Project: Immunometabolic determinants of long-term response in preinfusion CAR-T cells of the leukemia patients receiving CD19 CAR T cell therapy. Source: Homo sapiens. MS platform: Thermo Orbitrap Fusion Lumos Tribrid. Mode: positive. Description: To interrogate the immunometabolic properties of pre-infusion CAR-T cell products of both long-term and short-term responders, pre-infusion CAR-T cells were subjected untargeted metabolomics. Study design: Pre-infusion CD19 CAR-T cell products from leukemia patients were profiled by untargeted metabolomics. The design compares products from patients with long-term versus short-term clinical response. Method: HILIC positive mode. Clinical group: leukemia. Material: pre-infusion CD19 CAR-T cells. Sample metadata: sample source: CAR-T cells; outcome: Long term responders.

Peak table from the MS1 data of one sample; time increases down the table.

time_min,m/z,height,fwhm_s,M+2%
0.97,159.117,2.0e5,4,-
0.97,365.290,1.9e5,2,-
0.97,299.149,1.9e5,5,-
0.97,255.123,1.8e5,7,-
0.97,193.159,1.5e5,9,-
0.97,175.148,1.3e5,7,-
0.97,250.988,1.2e5,9,-
0.98,133.065,7.7e5,4,-
0.98,454.374,6.6e5,3,-
0.98,464.358,5.6e5,3,-
0.98,103.054,4.5e5,3,-
0.98,117.070,4.4e5,3,-
0.98,640.535,4.3e5,2,-
0.98,103.802,3.6e5,3,-
0.98,222.149,3.5e5,5,-
0.98,263.128,3.2e5,6,-
0.98,368.316,3.2e5,7,-
0.98,115.054,2.5e5,2,-
0.98,103.804,2.4e5,3,-
0.98,167.986,2.3e5,8,-
0.98,376.233,2.0e5,8,-
0.98,164.107,1.8e5,2,-
0.99,526.431,1.0e6,3,-
0.99,103.075,9.8e5,3,-
0.99,440.358,9.1e5,3,-
0.99,446.253,7.6e5,3,-
0.99,369.263,7.3e5,3,-
0.99,514.280,6.0e5,3,-
0.99,426.343,5.7e5,2,-
0.99,357.300,5.2e5,3,-
0.99,370.332,4.7e5,5,-
0.99,546.400,4.4e5,2,-
0.99,296.243,3.7e5,2,-
0.99,453.168,3.7e5,3,-
0.99,502.280,3.5e5,2,-
0.99,104.062,3.4e5,3,-
0.99,295.227,3.2e5,3,-
0.99,279.123,3.0e5,3,-
0.99,245.136,2.7e5,2,-
0.99,133.101,2.6e5,11,-
0.99,127.075,1.9e5,10,-
0.99,226.108,1.8e5,9,-
0.99,120.081,1.4e5,4,-
0.99,219.138,1.4e5,7,-
0.99,120.056,1.2e5,6,-
1.00,445.233,1.0e6,3,-
1.00,267.123,1.0e6,2,-
1.00,570.457,8.3e5,3,-
1.00,498.400,8.0e5,2,-
1.00,121.065,6.8e5,2,-
1.00,512.415,5.1e5,3,-
1.00,241.108,5.1e5,3,-
1.00,684.562,4.7e5,3,-
1.00,207.159,4.5e5,3,-
1.00,590.426,4.1e5,3,-
1.00,115.050,3.6e5,3,-
1.00,106.065,3.4e5,5,-
1.00,147.102,3.0e5,2,-
1.00,350.305,2.8e5,6,-
1.00,396.347,2.3e5,8,-
1.00,212.128,2.2e5,9,-
1.00,201.070,1.9e5,5,-
1.00,79.042,1.7e5,4,-
1.01,171.149,1.0e6,3,-
1.01,95.060,7.0e5,3,-
1.01,542.426,6.7e5,2,-
1.01,267.180,5.5e5,2,-
1.01,556.442,5.0e5,3,-
1.01,341.232,4.3e5,2,-
1.01,183.102,3.4e5,13,-
1.01,165.091,2.8e5,12,-
1.01,181.122,2.8e5,9,-
1.01,267.159,2.7e5,6,-
1.01,111.044,2.6e5,5,-
1.01,239.128,2.6e5,6,-
1.01,81.070,2.6e5,11,-
1.01,237.149,2.3e5,9,-
1.01,101.060,2.0e5,12,-
1.01,269.175,2.0e5,12,-
1.02,415.342,1.0e6,2,-
1.02,422.348,9.9e5,2,-
1.02,97.065,9.9e5,11,-
1.02,528.410,9.7e5,2,-
1.02,615.455,8.5e5,2,-
1.02,297.133,7.9e5,3,-
1.02,593.442,7.5e5,2,-
1.02,212.165,6.8e5,3,-
1.02,361.274,6.8e5,2,-
1.02,660.488,6.7e5,2,-
1.02,614.483,6.6e5,3,-
1.02,371.279,6.5e5,4,-
1.02,341.305,6.4e5,3,-
1.02,109.101,6.3e5,11,-
1.02,95.085,5.8e5,10,-
1.02,363.290,5.8e5,2,-
1.02,571.931,5.2e5,2,-
1.02,450.379,5.1e5,2,-
1.02,111.080,5.1e5,11,-
1.02,121.101,4.7e5,11,-
1.02,336.202,4.6e5,4,-
1.02,637.468,4.4e5,2,-
1.02,139.075,4.4e5,10,-
1.02,337.274,4.3e5,3,-
1.02,290.160,4.0e5,3,-
1.02,230.175,3.9e5,3,-
1.02,169.086,3.9e5,10,-
1.02,125.060,3.8e5,5,-
1.02,681.995,3.8e5,2,-
1.02,195.138,3.3e5,6,-
1.02,427.303,3.1e5,3,-
1.02,211.133,3.0e5,6,-
1.02,227.128,2.9e5,5,-
1.02,193.122,2.7e5,7,-
1.02,109.065,2.6e5,12,-
1.02,141.091,2.6e5,12,-
1.02,258.206,2.4e5,4,-
1.02,225.112,2.2e5,10,-
1.02,202.089,2.2e5,5,-
1.02,276.196,2.0e5,3,-
1.02,283.154,2.0e5,11,-
1.02,348.202,1.9e5,12,-
1.02,117.102,1.9e5,5,-
1.02,171.101,1.8e5,9,-
1.03,798.599,9.0e5,2,-
1.03,716.559,6.8e5,2,-
1.03,742.574,6.0e5,2,-
1.03,790.572,5.3e5,2,-
1.03,603.535,4.5e5,3,-
1.03,722.508,3.8e5,2,-
1.03,550.629,3.7e5,3,-
1.03,86.953,3.7e5,2,-
1.03,423.275,1.8e5,4,-
1.04,744.553,9.9e5,3,-
1.04,196.004,8.9e5,4,-
1.04,87.400,8.2e5,2,-
1.04,199.999,7.8e5,3,-
1.04,704.521,7.5e5,2,-
1.04,794.568,7.3e5,3,-
1.04,86.952,7.0e5,2,-
1.04,87.176,6.5e5,2,-
1.04,770.566,6.0e5,3,-
1.04,720.553,5.0e5,2,-
1.04,793.556,2.7e5,3,-
1.05,678.470,9.4e5,5,-
1.05,690.470,4.0e5,3,-
1.05,332.331,3.8e5,3,-
1.05,678.506,2.3e5,3,-
1.06,676.454,5.7e5,5,-
1.07,147.113,8.9e5,9,-
1.07,664.454,6.4e5,5,-
1.07,189.123,4.3e5,8,-
1.07,290.269,3.7e5,4,-
1.07,101.107,3.5e5,11,-
1.07,304.300,3.2e5,5,-
1.08,636.423,1.0e6,4,-
1.08,184.206,7.2e5,5,-
1.08,100.112,3.9e5,5,-
1.08,143.118,3.0e5,13,-
1.08,242.284,2.4e5,3,-
1.09,689.559,7.2e5,8,-
1.09,228.268,5.6e5,4,-
1.09,470.259,5.2e5,5,-
1.09,258.279,4.3e5,4,-
1.09,388.254,4.0e5,9,-
1.09,620.391,3.5e5,5,-
1.09,358.368,3.0e5,4,-
1.09,131.081,2.9e5,19,-
1.09,78.176,2.8e5,7,-
1.10,580.361,7.3e5,8,-
1.10,622.407,6.9e5,4,-
1.10,182.165,5.4e5,7,-
1.10,87.092,5.3e5,18,-
1.10,608.390,4.1e5,7,-
1.10,177.139,4.0e5,14,-
1.10,228.232,3.9e5,2,-
1.10,70.065,3.2e5,5,-
1.10,187.108,3.2e5,12,-
1.10,78.175,3.0e5,7,-
1.10,729.590,2.9e5,4,-
1.10,165.138,2.6e5,4,-
1.11,131.118,6.7e5,12,-
1.11,230.248,5.4e5,8,-
1.11,201.070,3.8e5,8,-
1.11,163.133,2.1e5,9,-
1.12,200.201,9.6e5,7,-
1.12,594.377,9.2e5,7,-
1.12,300.202,5.1e5,7,-
1.12,610.184,4.3e5,11,-
1.12,188.228,4.0e5,5,-
1.13,209.138,4.9e5,9,-
1.13,344.228,3.4e5,9,-
1.13,197.128,2.8e5,32,-
1.13,132.102,2.6e5,15,-
1.13,173.128,2.5e5,11,-
1.14,93.021,9.7e5,17,-
1.14,113.071,9.6e5,5,-
1.14,400.342,6.9e5,7,-
1.14,218.211,5.6e5,7,-
1.14,141.983,4.0e5,5,-
1.14,145.097,3.2e5,22,-
1.14,167.154,2.7e5,5,-
1.14,538.163,2.5e5,8,-
1.14,139.075,2.2e5,84,-
1.15,165.991,8.7e5,15,-
1.15,330.337,5.9e5,7,-
1.15,283.175,3.4e5,8,-
1.15,444.237,3.4e5,9,-
1.15,432.280,3.2e5,10,-
1.15,201.124,2.8e5,7,-
1.15,172.133,2.1e5,12,-
1.15,110.060,2.1e5,95,-
1.16,666.434,5.4e5,4,-
1.16,426.358,5.0e5,5,-
1.16,239.149,4.6e5,20,-
1.16,277.191,4.5e5,4,-
1.16,96.044,3.1e5,31,-
1.16,243.134,2.8e5,9,-
1.16,480.345,2.5e5,5,-
1.16,202.118,2.4e5,4,-
1.16,169.002,2.4e5,5,-
1.16,157.097,2.4e5,20,-
1.16,476.306,2.1e5,4,-
1.16,435.179,1.7e5,8,-
1.17,139.988,9.5e5,12,-
1.17,124.052,8.8e5,31,-
1.17,194.997,8.4e5,13,-
1.17,156.113,8.0e5,26,-
1.17,228.020,7.3e5,11,-
1.17,209.013,7.2e5,11,-
1.17,268.104,4.0e5,10,-
1.17,167.986,3.7e5,8,-
1.17,290.105,3.3e5,8,-
1.17,154.044,3.2e5,5,-
1.17,182.081,3.0e5,6,-
1.17,312.156,2.8e5,26,-
1.17,184.002,2.4e5,8,-
1.17,115.075,2.4e5,12,-
1.17,83.049,2.3e5,14,-
1.17,121.101,2.2e5,133,-
1.17,107.085,2.1e5,9,-
1.18,358.228,3.8e5,10,-
1.18,224.176,3.1e5,5,-
1.18,302.306,2.4e5,7,-
1.18,226.108,2.3e5,11,-
1.19,364.142,8.3e5,10,-
1.19,346.132,6.7e5,14,-
1.19,181.026,5.6e5,9,-
1.19,496.340,5.4e5,2,-
1.19,522.355,5.1e5,4,-
1.19,178.986,4.7e5,10,-
1.19,224.128,2.5e5,7,-
1.19,170.129,2.4e5,6,-
1.19,262.192,1.7e5,4,-
1.20,202.088,8.4e5,8,-
1.20,152.047,7.3e5,8,-
1.20,202.089,3.6e5,7,-
1.20,211.993,3.6e5,25,-
1.20,118.065,2.9e5,146,-
1.20,156.138,2.9e5,9,-
1.20,137.096,2.6e5,7,-
1.20,112.076,2.3e5,5,-
1.20,141.066,2.1e5,82,-
1.20,167.107,2.1e5,5,-
1.20,611.184,1.8e5,5,-
1.20,113.046,1.8e5,4,-
1.20,180.102,1.7e5,53,-
1.20,87.044,1.6e5,18,-
1.21,102.091,4.3e5,111,-
1.21,112.050,4.3e5,64,-
1.21,152.071,3.1e5,84,-
1.21,123.092,2.5e5,9,-
1.21,212.128,1.9e5,5,-
1.21,141.091,1.4e5,17,-
1.22,79.021,9.8e5,5,-
1.22,140.082,9.1e5,5,-
1.22,154.097,4.4e5,6,-
1.22,130.086,4.3e5,5,-
1.22,136.112,3.8e5,54,-
1.22,119.082,3.3e5,6,-
1.22,266.106,2.5e5,7,-
1.22,169.086,2.1e5,101,-
1.22,270.145,2.0e5,6,-
1.22,101.107,2.0e5,12,-
1.22,142.123,2.0e5,8,-
1.22,119.085,1.3e5,20,-
1.23,247.094,6.5e5,45,-
1.23,128.107,2.5e5,17,-
1.23,182.154,1.7e5,18,-
1.23,90.055,1.6e5,5,-
1.23,139.050,1.6e5,16,-
1.23,236.176,1.5e5,3,-
1.23,142.086,1.4e5,8,-
1.23,214.123,1.4e5,19,-
1.23,75.055,1.3e5,42,-
1.23,140.118,1.2e5,5,-
1.24,116.071,3.4e5,25,-
1.24,195.138,2.0e5,114,-
1.24,111.080,1.7e5,9,-
1.24,155.107,1.3e5,17,-
1.24,171.076,9.9e4,12,-
1.25,150.091,2.4e5,46,-
1.25,104.071,2.3e5,12,-
1.25,193.108,2.2e5,3,-
1.25,96.081,1.6e5,26,-
1.25,188.103,1.5e5,6,-
1.25,214.984,1.4e5,5,-
1.25,327.008,1.2e5,20,-
1.25,294.100,1.1e5,12,-
1.25,168.077,1.0e5,4,-
1.25,476.306,8.9e4,6,-
1.26,108.081,2.8e5,124,-
1.26,340.285,1.0e5,20,-
1.26,217.105,9.2e4,5,-
1.26,213.113,9.0e4,6,-
1.26,347.135,8.9e4,5,-
1.27,163.098,1.0e6,5,-
1.27,122.071,9.9e5,5,-
1.27,112.087,8.1e5,3,-
1.27,136.087,7.3e5,2,-
1.27,151.098,7.1e5,2,-
1.27,202.108,6.9e5,5,-
1.27,126.103,6.6e5,3,-
1.27,149.082,6.0e5,3,-
1.27,137.082,5.1e5,3,-
1.27,101.035,4.8e5,5,-
1.27,165.113,4.8e5,5,-
1.27,138.103,4.7e5,3,-
1.27,161.082,4.6e5,2,-
1.27,190.109,4.4e5,3,-
1.27,204.124,3.9e5,3,-
1.27,177.113,3.7e5,3,-
1.27,178.109,3.6e5,3,-
1.27,152.082,3.0e5,2,-
1.27,153.114,2.9e5,5,-
1.27,139.087,2.8e5,6,-
1.27,129.066,2.5e5,5,-
1.27,166.098,2.3e5,10,-
1.27,216.124,2.2e5,4,-
1.27,184.108,2.1e5,4,-
1.27,84.056,1.5e5,3,-
1.27,156.077,1.4e5,9,-
1.27,125.082,1.4e5,5,-
1.27,82.065,1.4e5,23,-
1.27,230.139,1.2e5,11,-
1.27,137.046,1.2e5,49,-
1.27,159.076,1.1e5,6,-
1.28,250.144,1.6e5,77,-
1.28,164.107,1.1e5,58,-
1.28,180.138,1.0e5,18,-
1.28,212.991,1.0e5,7,-
1.28,325.201,9.3e4,7,-
1.28,208.021,9.2e4,10,-
1.28,147.055,8.8e4,10,-
1.29,94.065,1.9e5,34,-
1.29,242.212,9.2e4,20,-
1.31,365.145,1.2e5,38,-
1.32,228.196,2.4e5,99,-
1.32,97.065,3.4e5,5,-
1.32,169.170,1.1e5,14,-
1.33,288.253,8.8e5,167,-
1.33,254.175,1.2e5,7,-
1.33,102.055,1.1e5,10,-
1.33,158.096,1.0e5,17,-
1.33,157.170,9.8e4,21,-
1.33,199.181,9.5e4,4,-
1.34,140.082,7.9e5,3,-
1.34,181.108,1.3e5,11,-
1.34,675.544,1.1e5,6,-
1.34,98.984,9.6e4,4,-
1.34,223.133,9.3e4,22,-
1.35,163.098,9.9e5,3,-
1.35,95.060,7.0e5,4,-
1.35,126.103,6.0e5,2,-
1.35,161.082,3.5e5,8,-
1.35,153.114,3.5e5,3,-
1.35,190.109,3.5e5,4,-
1.35,200.093,1.7e5,3,-
1.35,120.056,1.6e5,4,-
1.35,217.120,1.6e5,4,-
1.35,108.056,1.1e5,7,-
1.35,139.098,1.0e5,4,-
1.35,189.114,1.0e5,4,-
1.35,168.113,9.2e4,7,-
1.35,241.119,9.1e4,4,-
1.36,80.049,6.6e5,24,-
1.37,336.202,1.8e5,18,-
1.40,86.060,4.2e5,128,-
1.40,84.064,1.5e5,16,-
1.40,214.180,1.3e5,30,-
1.40,241.144,9.7e4,12,-
1.40,253.165,9.1e4,7,-
1.40,190.144,9.0e4,5,-
1.41,276.196,2.1e5,16,-
1.41,79.042,1.2e5,29,-
1.41,234.149,1.1e5,129,-
1.42,214.144,4.6e5,138,-
1.43,368.316,1.4e5,40,-
1.43,172.097,9.2e4,14,-
1.44,125.090,9.3e5,12,-
1.44,112.087,8.8e5,2,-
